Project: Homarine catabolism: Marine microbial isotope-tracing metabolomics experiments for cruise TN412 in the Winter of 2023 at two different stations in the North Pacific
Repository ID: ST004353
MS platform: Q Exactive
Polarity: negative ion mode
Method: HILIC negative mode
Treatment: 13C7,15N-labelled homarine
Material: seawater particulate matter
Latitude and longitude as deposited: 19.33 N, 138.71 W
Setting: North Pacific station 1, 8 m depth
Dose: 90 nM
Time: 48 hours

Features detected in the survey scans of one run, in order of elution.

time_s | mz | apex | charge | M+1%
647 | 140.001 | 2.1e4 | - | -
648 | 171.019 | 2.4e4 | - | -
648 | 253.093 | 1.8e4 | - | -
648 | 162.838 | 1.7e4 | - | -
649 | 289.070 | 1.8e5 | 1 | 9
649 | 164.839 | 1.8e4 | - | -
649 | 137.035 | 1.4e4 | - | -
651 | 181.071 | 4.6e4 | - | -
651 | 212.132 | 2.1e4 | - | -
651 | 114.019 | 1.7e4 | - | -
651 | 86.024 | 1.6e4 | - | -
652 | 219.045 | 8.0e4 | - | -
652 | 61.017 | 4.5e4 | - | -
653 | 217.048 | 2.0e5 | - | -
653 | 377.086 | 1.5e4 | - | -
654 | 83.024 | 1.8e5 | - | -
654 | 107.035 | 9.1e4 | - | -
654 | 69.008 | 2.5e4 | - | -
654 | 171.066 | 2.2e4 | - | -
654 | 99.019 | 2.0e4 | - | -
655 | 197.807 | 2.0e4 | - | -
655 | 328.169 | 1.4e4 | - | -
656 | 100.003 | 2.2e4 | - | -
658 | 89.023 | 1.5e5 | - | -
658 | 61.001 | 1.4e5 | - | -
658 | 327.120 | 3.3e4 | - | -
659 | 89.969 | 7.5e4 | - | -
659 | 207.030 | 2.2e4 | - | -
659 | 94.994 | 1.6e4 | - | -
660 | 203.092 | 1.4e4 | - | -
661 | 154.017 | 1.5e5 | - | -
661 | 288.877 | 7.1e4 | - | -
662 | 88.003 | 1.3e5 | - | -
662 | 130.050 | 3.0e4 | - | -
662 | 119.034 | 1.9e4 | - | -
662 | 162.842 | 1.5e4 | - | -
662 | 290.874 | 1.5e4 | - | -
663 | 167.020 | 1.3e5 | - | -
663 | 132.921 | 2.1e4 | - | -
663 | 148.112 | 1.3e4 | - | -
663 | 147.029 | 1.2e4 | - | -
664 | 191.056 | 1.5e5 | 1 | 9
664 | 87.008 | 1.4e5 | - | -
664 | 149.045 | 9.1e4 | - | -
664 | 113.060 | 1.3e4 | - | -
665 | 157.010 | 3.6e4 | - | -
665 | 99.925 | 2.1e4 | - | -
666 | 68.995 | 4.2e4 | - | -
667 | 106.040 | 1.3e5 | - | -
667 | 185.010 | 2.5e4 | - | -
667 | 61.003 | 2.2e4 | - | -
667 | 199.004 | 1.5e4 | - | -
667 | 160.061 | 1.4e4 | - | -
668 | 74.939 | 2.1e5 | - | -
668 | 515.993 | 2.7e4 | - | -
668 | 173.045 | 1.5e4 | - | -
669 | 112.985 | 1.8e5 | - | -
669 | 98.973 | 5.1e4 | - | -
669 | 839.338 | 2.7e4 | - | -
669 | 93.020 | 1.3e4 | - | -
670 | 149.067 | 5.2e4 | - | -
670 | 173.081 | 4.8e4 | - | -
670 | 836.675 | 3.4e4 | - | -
670 | 435.489 | 1.9e4 | - | -
670 | 277.093 | 1.9e4 | - | -
670 | 180.989 | 1.0e4 | - | -
670 | 96.951 | 1.0e4 | - | -
671 | 125.945 | 7.6e4 | - | -
671 | 166.075 | 6.5e4 | - | -
671 | 166.081 | 1.9e4 | - | -
671 | 122.084 | 1.9e4 | - | -
671 | 146.966 | 1.8e4 | - | -
671 | 835.010 | 1.6e4 | - | -
671 | 127.039 | 1.2e4 | - | -
671 | 640.333 | 9.3e3 | - | -
672 | 167.078 | 2.3e5 | - | -
672 | 203.056 | 8.4e4 | - | -
672 | 437.487 | 2.0e4 | - | -
672 | 119.034 | 2.0e4 | - | -
672 | 61.978 | 1.6e4 | - | -
673 | 838.007 | 5.5e4 | - | -
673 | 462.990 | 5.2e4 | - | -
673 | 621.999 | 2.5e4 | - | -
673 | 252.974 | 2.1e4 | - | -
673 | 105.018 | 1.7e4 | - | -
673 | 732.001 | 1.6e4 | - | -
674 | 327.486 | 2.7e4 | - | -
674 | 228.866 | 2.4e4 | - | -
674 | 488.493 | 1.9e4 | - | -
674 | 552.660 | 1.7e4 | - | -
674 | 570.994 | 1.5e4 | - | -
675 | 299.986 | 3.6e4 | - | -
675 | 236.114 | 3.2e4 | - | -
675 | 198.023 | 3.1e4 | - | -
675 | 460.993 | 3.1e4 | - | -
675 | 358.981 | 2.8e4 | - | -
675 | 622.999 | 2.6e4 | - | -
675 | 837.008 | 2.3e4 | 3 | 184
675 | 382.486 | 2.0e4 | - | -
675 | 500.322 | 1.8e4 | - | -
